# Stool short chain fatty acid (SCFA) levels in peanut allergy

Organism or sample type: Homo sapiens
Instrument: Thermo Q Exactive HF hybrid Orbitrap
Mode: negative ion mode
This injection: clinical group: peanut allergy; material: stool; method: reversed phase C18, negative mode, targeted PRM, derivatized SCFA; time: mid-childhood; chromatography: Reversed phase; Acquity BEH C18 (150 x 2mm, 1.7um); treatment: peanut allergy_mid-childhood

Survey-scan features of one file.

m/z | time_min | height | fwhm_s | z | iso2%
264.0740 | 8.13 | 1.4e4 | 2 | - | -
244.1203 | 8.13 | 2.8e4 | 13 | - | -
250.0846 | 8.13 | 2.7e4 | 13 | - | -
217.1091 | 8.13 | 2.5e4 | 12 | - | -
205.1091 | 8.13 | 2.1e4 | 10 | - | -
293.1006 | 8.13 | 1.9e4 | 2 | - | -
261.0742 | 8.13 | 1.8e4 | 1 | - | -
151.0252 | 8.13 | 1.7e4 | 3 | - | -
187.0979 | 8.13 | 1.6e4 | 3 | - | -
290.1261 | 8.13 | 1.6e4 | 2 | - | -
234.9115 | 8.13 | 1.7e4 | 9 | - | -
265.9106 | 8.14 | 1.5e4 | 4 | - | -
199.8990 | 8.14 | 1.5e4 | 4 | - | -
194.0929 | 8.15 | 2.9e4 | 6 | - | -
302.1009 | 8.15 | 2.9e4 | 9 | - | -
274.1060 | 8.15 | 2.8e4 | 9 | - | -
171.0305 | 8.15 | 2.7e4 | 4 | - | -
268.0842 | 8.15 | 2.6e4 | 1 | - | -
335.1377 | 8.15 | 2.6e4 | 4 | - | -
192.0602 | 8.15 | 2.4e4 | 14 | - | -
202.1094 | 8.15 | 2.3e4 | 2 | - | -
174.0495 | 8.15 | 2.3e4 | 2 | - | -
251.9952 | 8.15 | 2.2e4 | 2 | - | -
306.1110 | 8.16 | 3.3e4 | 4 | - | -
342.1321 | 8.16 | 2.7e4 | 12 | - | -
279.1106 | 8.16 | 2.3e4 | 14 | - | -
309.1108 | 8.16 | 2.2e4 | 4 | - | -
294.1210 | 8.16 | 2.0e4 | 7 | - | -
278.1259 | 8.16 | 1.8e4 | 2 | - | -
154.0401 | 8.16 | 1.8e4 | 4 | - | -
258.1109 | 8.17 | 3.1e4 | 10 | - | -
217.0921 | 8.17 | 2.3e4 | 4 | - | -
210.9995 | 8.17 | 2.1e4 | 7 | - | -
212.9789 | 8.17 | 2.1e4 | 11 | - | -
182.9209 | 8.18 | 4.2e4 | 3 | - | -
317.0035 | 8.18 | 3.0e4 | 4 | - | -
276.9917 | 8.18 | 2.9e4 | 36 | - | -
217.8653 | 8.18 | 2.5e4 | 13 | - | -
300.9022 | 8.18 | 1.9e4 | 7 | - | -
323.9956 | 8.18 | 4.5e4 | 5 | - | -
349.9721 | 8.18 | 4.1e4 | 4 | - | -
238.9315 | 8.18 | 3.7e4 | 114 | - | -
332.0268 | 8.18 | 3.4e4 | 5 | - | -
174.8864 | 8.18 | 2.8e4 | 166 | - | -
378.9187 | 8.18 | 2.6e4 | 5 | - | -
163.9073 | 8.18 | 2.5e4 | 6 | - | -
294.9534 | 8.18 | 3.5e4 | 53 | - | -
371.0377 | 8.18 | 2.7e4 | 2 | - | -
232.9345 | 8.18 | 1.8e4 | 3 | - | -
315.1214 | 8.19 | 4.3e4 | 5 | - | -
183.0881 | 8.19 | 4.3e4 | 7 | - | -
299.0900 | 8.19 | 4.2e4 | 4 | - | -
199.0387 | 8.19 | 4.0e4 | 9 | - | -
321.1218 | 8.19 | 3.8e4 | 12 | - | -
222.0631 | 8.19 | 3.7e4 | 15 | - | -
228.1253 | 8.19 | 3.4e4 | 6 | - | -
283.1314 | 8.19 | 3.4e4 | 4 | - | -
254.1159 | 8.19 | 3.2e4 | 18 | - | -
292.0954 | 8.19 | 3.1e4 | 3 | - | -
167.0647 | 8.19 | 3.1e4 | 16 | - | -
194.0759 | 8.19 | 3.0e4 | 2 | - | -
153.0489 | 8.19 | 3.0e4 | 4 | - | -
276.1004 | 8.19 | 2.9e4 | 8 | - | -
294.1209 | 8.19 | 2.8e4 | 4 | - | -
264.0739 | 8.19 | 2.8e4 | 7 | - | -
353.1483 | 8.19 | 2.5e4 | 5 | - | -
197.9747 | 8.19 | 2.3e4 | 3 | - | -
150.0299 | 8.19 | 2.3e4 | 2 | - | -
200.0825 | 8.19 | 2.1e4 | 3 | - | -
314.1010 | 8.19 | 3.6e4 | 6 | - | -
154.9415 | 8.19 | 2.5e4 | 6 | - | -
175.0981 | 8.19 | 2.2e4 | 7 | - | -
182.1006 | 8.19 | 2.0e4 | 3 | - | -
217.0495 | 8.20 | 2.5e4 | 5 | - | -
272.1205 | 8.20 | 2.4e4 | 3 | - | -
326.9033 | 8.20 | 1.9e4 | 2 | - | -
310.1240 | 8.21 | 3.8e4 | 4 | - | -
210.0516 | 8.21 | 3.4e4 | 24 | - | -
241.1018 | 8.21 | 2.7e4 | 4 | - | -
238.0578 | 8.21 | 2.3e4 | 2 | - | -
294.0982 | 8.22 | 3.9e4 | 3 | - | -
150.9459 | 8.22 | 2.8e4 | 165 | - | -
186.9288 | 8.22 | 2.6e4 | 13 | - | -
291.0074 | 8.22 | 3.3e4 | 71 | - | -
297.1216 | 8.22 | 3.0e4 | 5 | - | -
276.9916 | 8.22 | 2.6e4 | 11 | - | -
216.9368 | 8.22 | 2.3e4 | 7 | - | -
174.0301 | 8.23 | 3.8e4 | 7 | - | -
316.1164 | 8.23 | 3.4e4 | 14 | - | -
310.1426 | 8.23 | 3.1e4 | 6 | - | -
175.0253 | 8.23 | 3.1e4 | 8 | - | -
272.1267 | 8.23 | 2.6e4 | 7 | - | -
283.1313 | 8.23 | 2.3e4 | 1 | - | -
187.0731 | 8.23 | 4.4e4 | 2 | - | -
191.9457 | 8.23 | 3.5e4 | 104 | - | -
293.1158 | 8.23 | 2.4e4 | 2 | - | -
174.0246 | 8.23 | 2.2e4 | 11 | - | -
236.1152 | 8.23 | 2.2e4 | 3 | - | -
293.1002 | 8.23 | 1.9e4 | 3 | - | -
371.9011 | 8.24 | 2.8e4 | 22 | - | -
217.1093 | 8.24 | 3.2e4 | 4 | - | -
213.0545 | 8.24 | 3.1e4 | 18 | - | -
256.1203 | 8.24 | 3.0e4 | 3 | - | -
191.0762 | 8.24 | 2.7e4 | 4 | - | -
252.0737 | 8.24 | 2.7e4 | 14 | - | -
186.0434 | 8.24 | 2.7e4 | 5 | - | -
342.1321 | 8.24 | 2.5e4 | 4 | - | -
272.0791 | 8.24 | 2.5e4 | 4 | - | -
180.9574 | 8.24 | 2.4e4 | 15 | - | -
236.0940 | 8.24 | 2.4e4 | 5 | - | -
202.0811 | 8.24 | 2.2e4 | 2 | - | -
278.1259 | 8.24 | 2.1e4 | 2 | - | -
338.1374 | 8.24 | 2.0e4 | 3 | - | -
183.0768 | 8.24 | 2.0e4 | 2 | - | -
341.1481 | 8.24 | 1.8e4 | 5 | - | -
235.0946 | 8.24 | 3.2e4 | 7 | - | -
311.1265 | 8.24 | 3.0e4 | 16 | - | -
179.0648 | 8.24 | 2.8e4 | 21 | - | -
172.0719 | 8.24 | 2.7e4 | 4 | - | -
194.0929 | 8.24 | 2.7e4 | 2 | - | -
194.0759 | 8.24 | 2.7e4 | 5 | - | -
309.1108 | 8.24 | 2.2e4 | 4 | - | -
242.0791 | 8.25 | 2.9e4 | 15 | - | -
306.1212 | 8.25 | 2.7e4 | 2 | - | -
154.0401 | 8.25 | 2.1e4 | 1 | - | -
295.0948 | 8.25 | 2.9e4 | 1 | - | -
232.1201 | 8.25 | 2.8e4 | 11 | - | -
249.1105 | 8.25 | 2.6e4 | 12 | - | -
197.0755 | 8.25 | 2.3e4 | 2 | - | -
188.9325 | 8.26 | 2.1e4 | 6 | - | -
208.9320 | 8.26 | 1.8e4 | 6 | - | -
196.8846 | 8.27 | 3.0e4 | 5 | - | -
174.8864 | 8.27 | 2.2e4 | 2 | - | -
234.9113 | 8.27 | 2.1e4 | 3 | - | -
306.9192 | 8.27 | 1.9e4 | 1 | - | -
179.9355 | 8.28 | 2.2e4 | 1 | - | -
365.8841 | 8.28 | 2.1e4 | 8 | - | -
208.9337 | 8.28 | 2.1e4 | 7 | - | -
187.0732 | 8.28 | 4.4e4 | 2 | - | -
302.1008 | 8.28 | 2.5e4 | 2 | - | -
228.0988 | 8.28 | 2.1e4 | 2 | - | -
205.0838 | 8.29 | 3.5e4 | 8 | - | -
227.0782 | 8.29 | 3.4e4 | 12 | - | -
268.1054 | 8.29 | 3.1e4 | 1 | - | -
295.0949 | 8.29 | 3.0e4 | 2 | - | -
189.9309 | 8.29 | 2.9e4 | 13 | - | -
335.1378 | 8.29 | 2.9e4 | 3 | - | -
153.0489 | 8.29 | 2.8e4 | 3 | - | -
246.0631 | 8.29 | 2.7e4 | 4 | - | -
299.0899 | 8.29 | 2.6e4 | 8 | - | -
194.0929 | 8.29 | 2.3e4 | 3 | - | -
202.1094 | 8.29 | 2.3e4 | 8 | - | -
271.1315 | 8.29 | 2.2e4 | 3 | - | -
183.0881 | 8.29 | 2.1e4 | 3 | - | -
163.0261 | 8.29 | 1.9e4 | 2 | - | -
207.9339 | 8.30 | 3.4e4 | 16 | - | -
178.0502 | 8.30 | 2.4e4 | 11 | - | -
162.8382 | 8.30 | 2.3e4 | 3 | - | -
349.9722 | 8.30 | 3.5e4 | 7 | - | -
240.9107 | 8.30 | 2.4e4 | 5 | - | -
288.9366 | 8.30 | 2.0e4 | 5 | - | -
300.9022 | 8.30 | 1.8e4 | 3 | - | -
371.0378 | 8.31 | 2.4e4 | 4 | - | -
317.0037 | 8.31 | 2.2e4 | 5 | - | -
186.0434 | 8.31 | 2.9e4 | 2 | - | -
241.1019 | 8.31 | 2.8e4 | 6 | - | -
215.0337 | 8.31 | 2.2e4 | 2 | - | -
333.1221 | 8.31 | 2.0e4 | 3 | - | -
245.0680 | 8.31 | 1.9e4 | 3 | - | -
310.1239 | 8.32 | 2.8e4 | 3 | - | -
163.9073 | 8.32 | 2.8e4 | 9 | - | -
210.1198 | 8.32 | 2.6e4 | 3 | - | -
262.0810 | 8.32 | 2.4e4 | 3 | - | -
172.9405 | 8.32 | 1.5e4 | 2 | - | -
316.9479 | 8.32 | 4.1e4 | 187 | - | -
182.1007 | 8.32 | 2.6e4 | 4 | - | -
292.8724 | 8.32 | 2.4e4 | 3 | - | -
232.1200 | 8.32 | 2.3e4 | 2 | - | -
199.0818 | 8.32 | 2.1e4 | 5 | - | -
326.9037 | 8.32 | 1.9e4 | 4 | - | -
150.9460 | 8.32 | 1.9e4 | 6 | - | -
224.2129 | 8.32 | 1.5e4 | 2 | - | -
174.8864 | 8.33 | 2.7e4 | 5 | - | -
362.8756 | 8.33 | 2.2e4 | 6 | - | -
366.0354 | 8.33 | 1.8e4 | 2 | - | -
228.9631 | 8.33 | 1.6e4 | 2 | - | -
261.0081 | 8.33 | 1.5e4 | 2 | - | -
308.9980 | 8.33 | 3.5e4 | 29 | - | -
352.8538 | 8.33 | 1.6e4 | 4 | - | -
232.9347 | 8.34 | 3.3e4 | 5 | - | -
154.9415 | 8.34 | 2.7e4 | 2 | - | -
217.8653 | 8.34 | 2.3e4 | 6 | - | -
196.8846 | 8.34 | 2.1e4 | 4 | - | -
204.9342 | 8.34 | 2.6e4 | 17 | - | -
188.9325 | 8.34 | 2.2e4 | 3 | - | -
210.9995 | 8.34 | 2.2e4 | 4 | - | -
259.0011 | 8.34 | 1.8e4 | 4 | - | -
234.9113 | 8.34 | 2.1e4 | 4 | - | -
179.9355 | 8.34 | 2.1e4 | 6 | - | -
187.0385 | 8.35 | 3.5e4 | 5 | - | -
